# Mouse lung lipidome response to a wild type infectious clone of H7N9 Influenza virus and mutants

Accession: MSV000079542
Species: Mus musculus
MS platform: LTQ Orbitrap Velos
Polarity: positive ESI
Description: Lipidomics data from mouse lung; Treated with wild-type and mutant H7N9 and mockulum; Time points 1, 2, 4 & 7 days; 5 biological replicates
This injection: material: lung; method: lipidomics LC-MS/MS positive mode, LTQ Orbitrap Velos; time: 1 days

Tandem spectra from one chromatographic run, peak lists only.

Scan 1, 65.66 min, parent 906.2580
147.0655	4
149.0448	46
167.0554	10
207.0319	4
221.0842	63
225.0428	40
239.0947	29
266.9986	5
281.0512	37
285.0096	32
295.1028	4
299.0617	46
326.9659	3
341.0179	57
344.9763	9
355.0698	100
359.0285	81
400.9846	14
415.0367	18
418.9947	8
429.0887	30
475.0037	5

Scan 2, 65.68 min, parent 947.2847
648.0390	32
661.5720	34
663.9435	30
690.7460	40
691.5685	39
700.9530	35
781.8138	40
784.7883	46
800.7411	24
813.8882	28
819.7212	38
832.7937	24
836.7806	91
838.0306	47
846.4589	27
860.8928	24
865.7939	34
873.5562	58
883.9191	100
887.8004	88
928.9202	58
930.1035	56

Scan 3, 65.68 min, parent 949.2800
252.9172	11
291.1989	13
306.0369	11
314.2237	11
580.6314	13
641.5759	11
668.5360	12
740.0524	10
760.6034	19
785.8311	9
787.0833	27
830.9282	12
835.7208	14
838.6476	15
851.6354	13
864.6509	100
870.8965	16
917.6906	24
930.5533	11
931.4026	12
932.0137	36
933.0089	12

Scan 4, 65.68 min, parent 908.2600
149.0449	81
221.0843	86
222.0845	22
225.0429	60
239.0948	35
281.0513	43
282.0518	15
285.0099	35
299.0620	53
300.0625	15
301.0592	17
341.0180	54
342.0182	24
343.0162	29
355.0700	100
356.0704	43
357.0678	52
359.0288	89
360.0290	41
361.0263	43
429.0885	24
431.0873	20

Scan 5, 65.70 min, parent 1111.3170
355.3550	16
586.9048	16
731.7278	22
808.9640	25
810.1956	39
823.6937	28
837.8806	23
838.8435	42
917.4823	26
923.9283	17
926.9622	17
946.5808	18
951.8855	19
1026.8806	20
1050.9803	74
1052.1061	49
1052.8208	18
1053.8345	18
1061.0936	21
1076.2074	35
1093.0474	100
1094.0403	98

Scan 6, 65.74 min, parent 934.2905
355.1613	88
429.2310	86
434.4346	27
577.5851	39
587.5709	25
606.3605	24
633.5363	44
646.7317	26
650.5558	25
677.6456	76
678.6032	30
749.6295	31
768.8975	29
823.7909	26
870.9899	73
871.8116	24
873.8201	41
874.6726	45
888.9633	85
898.7100	75
912.4546	32
915.8894	100

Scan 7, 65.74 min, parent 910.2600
149.0448	100
151.0413	25
221.0841	64
222.0844	24
223.0807	31
225.0428	54
227.0389	28
239.0945	33
281.0513	30
283.0480	27
285.0095	46
286.0096	26
287.0067	40
299.0616	40
300.0620	24
301.0589	31
341.0176	25
343.0163	35
357.0669	32
359.0286	44
360.0287	31
361.0260	62

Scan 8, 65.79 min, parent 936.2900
299.1843	17
304.0296	15
306.0255	59
356.1668	26
429.0856	61
489.0823	18
555.1827	17
580.5552	23
607.3514	27
616.5358	32
632.6073	16
662.3688	29
681.1212	27
774.5554	25
798.5576	15
804.9364	31
806.5236	33
847.8654	33
859.6984	18
872.7924	19
877.1317	26
918.9237	100

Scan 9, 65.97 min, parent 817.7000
184.0233	100
184.9895	24
186.0290	7
798.7407	7
799.7207	20

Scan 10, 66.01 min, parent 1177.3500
149.0449	4
163.0604	5
207.0688	2
223.0632	11
224.0645	3
225.0442	5
237.0790	100
238.0796	32
239.0756	20
240.0774	3
281.0512	2
311.0982	3

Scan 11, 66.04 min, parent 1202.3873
370.9519	4
430.0513	11
548.2816	5
796.5084	4
868.8840	7
1051.1742	4
1052.4600	4
1055.0096	6
1103.9846	4
1116.0350	3
1125.5823	26
1126.3527	100
1154.6385	8
1168.4774	10
1172.6693	3
1185.8998	9

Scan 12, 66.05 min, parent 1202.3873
321.1925	5
341.7645	5
445.1528	4
707.7083	5
837.7660	8
903.3230	6
961.2798	5
979.7444	5
987.9054	12
1015.3558	4
1057.8661	6
1060.1882	6
1076.4850	7
1083.0765	5
1123.4786	9
1124.8040	16
1125.4614	100
1126.3523	11
1158.0731	5
1166.1486	9
1171.7518	9
1184.2057	16

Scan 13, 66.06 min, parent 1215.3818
426.1406	38
571.5563	46
594.4391	19
617.4701	44
797.0898	42
800.1637	82
838.0167	28
854.0994	44
888.8285	61
991.7865	37
996.8730	33
1029.0247	44
1031.8265	27
1056.9370	64
1069.8983	45
1084.1053	17
1117.2727	41
1124.5999	30
1134.2914	83
1169.1083	19
1179.3280	52
1197.4677	100

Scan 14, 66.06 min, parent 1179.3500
149.0445	5
163.0601	7
223.0629	12
224.0635	6
225.0513	7
226.0436	3
237.0789	100
238.0795	46
239.0757	43
240.0773	10
241.0715	3
311.0956	3
313.0972	2

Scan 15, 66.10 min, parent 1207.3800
341.9213	12
385.0165	12
482.2832	22
504.2678	15
520.5546	32
579.5481	34
629.5875	14
656.3727	29
771.8854	24
838.8799	15
891.6615	23
926.9341	25
1129.1688	35
1130.1997	100
1135.2212	26
1147.0262	19
1149.6182	22
1165.4177	15
1177.4673	30
1179.1398	36
1189.0712	28
1190.0677	31

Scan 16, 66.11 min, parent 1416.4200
402.8929	25
761.8632	16
1033.0291	32
1072.4634	68
1114.2272	54
1210.0029	33
1265.6667	73
1328.3104	36
1372.3402	36
1380.2484	100
1384.6423	74
1398.3252	32
1399.6674	32

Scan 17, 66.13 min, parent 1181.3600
110.0101	4
163.0594	6
223.0621	7
225.0589	6
227.0407	4
228.8730	4
237.0787	100
238.0797	52
239.0757	69
240.0767	19
241.0724	8
307.7758	4
312.0984	4
313.0976	5
459.8592	4
510.2748	4
514.9043	4
540.2668	4
680.3235	5
794.5068	4
856.2795	4
1166.2231	4

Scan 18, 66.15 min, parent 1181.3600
908.3373	2
910.3789	2
1130.4897	4
1131.6503	17
1132.3677	100
1181.3615	61

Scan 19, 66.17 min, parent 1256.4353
652.7709	28
739.5952	35
773.3422	33
777.9569	21
810.6855	26
845.6433	19
1039.1281	35
1068.0189	21
1082.2957	16
1127.1140	20
1139.9979	25
1143.2217	19
1193.3857	19
1195.7362	34
1196.9159	34
1197.9983	43
1199.0864	28
1211.4646	42
1212.1410	21
1212.8713	49
1238.0715	100
1238.9604	82

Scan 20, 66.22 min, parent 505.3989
221.0308	11
223.1064	7
280.9713	38
282.0725	28
282.9889	55
284.0659	10
319.2480	6
343.0368	7
347.0942	7
377.2918	6
405.4858	7
416.9716	28
418.0835	9
445.3397	16
447.2513	16
459.4774	10
460.4118	32
469.5427	7
487.3974	100
488.3291	15
489.1617	18
496.6717	14

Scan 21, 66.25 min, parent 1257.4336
500.5831	46
650.7455	31
659.3347	29
675.6760	33
758.5402	39
802.0369	45
823.6544	34
837.8136	23
845.9955	31
860.6685	30
890.4178	42
900.7588	27
1055.0082	22
1079.0222	45
1087.2911	24
1150.2252	24
1185.2614	28
1196.2324	50
1213.2961	26
1232.3143	38
1241.3950	59
1242.1498	100

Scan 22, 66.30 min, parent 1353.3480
280.9981	27
297.0461	15
324.9689	30
341.0904	74
341.8787	16
355.0470	100
356.1546	49
371.1644	79
372.0250	19
372.9827	18
416.0950	16
429.1066	91
430.0811	68
445.1239	49
446.1661	60
503.2316	45
519.1193	15
1037.2085	17
1128.9886	17
1186.9543	17
1300.7911	17
1310.0347	17

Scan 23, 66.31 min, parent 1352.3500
280.9753	17
324.9677	17
341.0326	66
355.0738	100
371.1420	65
415.0925	11
429.0937	97
445.1465	85
503.2227	21
519.1691	6
837.7775	7
839.8960	6
897.8656	6
927.7662	6
998.0035	6
1098.0780	6
1292.1454	10
1293.2334	11
1294.1063	5
1306.0864	7
1322.2555	8
1334.3397	30

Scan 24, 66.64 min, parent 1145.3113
163.0595	2
223.0634	9
237.0789	100
238.0795	22
239.0760	12
311.0982	6
355.0679	2

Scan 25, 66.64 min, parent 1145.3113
237.0722	100
238.0988	30
239.0855	21
281.0985	10
311.1289	23
312.1143	13
313.2330	11
341.1240	19
343.1155	9
355.2464	19
356.0527	8
371.1835	18
372.2775	9
385.1536	9
429.1576	27
459.1596	11
461.1652	9
503.1976	9
533.2941	9
534.2823	9
609.2944	11
683.2511	9

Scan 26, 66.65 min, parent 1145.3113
237.0853	100
238.1322	40
281.0551	14
311.1128	40
312.1714	13
341.0787	10
355.1407	34
356.1520	9
371.1598	22
385.1271	12
429.1754	21
430.2210	15
446.2585	9
459.1567	8
503.1620	10
534.2948	8
607.2958	14
608.3296	8
756.3230	13
829.2621	8
830.3635	13
1113.4357	9

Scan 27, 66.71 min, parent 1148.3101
163.0610	2
223.0631	5
224.0596	2
225.0586	3
237.0789	100
238.0793	36
239.0755	33
240.0777	4
299.0661	2
311.0977	5

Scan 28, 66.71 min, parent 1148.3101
237.0282	100
238.0356	54
239.0305	53
281.0840	21
311.0323	35
312.1070	17
313.0890	27
341.9685	13
355.0914	24
356.0831	29
357.1116	12
429.1479	23
430.0673	15
431.0728	20
446.2745	21
459.1687	12
504.1866	15
611.1702	15
683.1794	16
833.1440	14
1115.3141	15
1116.4456	17

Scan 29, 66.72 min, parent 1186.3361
356.2534	26
530.4568	25
580.5924	53
627.7052	24
692.8829	27
703.7159	25
772.4983	27
786.2637	24
837.9138	71
838.7717	57
943.7643	26
983.8201	24
986.8221	27
989.6049	30
1090.2926	25
1127.2260	45
1128.0089	26
1151.5386	42
1152.2285	58
1169.2430	100
1170.1896	93
1171.0598	44

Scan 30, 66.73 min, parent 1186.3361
355.1671	29
575.3559	28
586.3458	32
758.8379	28
778.6471	34
779.6376	28
825.0012	32
837.7814	52
839.6593	31
938.8499	31
1006.0844	38
1011.1454	28
1069.7424	32
1088.6064	44
1108.2357	33
1109.4116	61
1135.6985	33
1140.8901	33
1141.9039	41
1167.2761	30
1168.1166	100
1169.1401	70
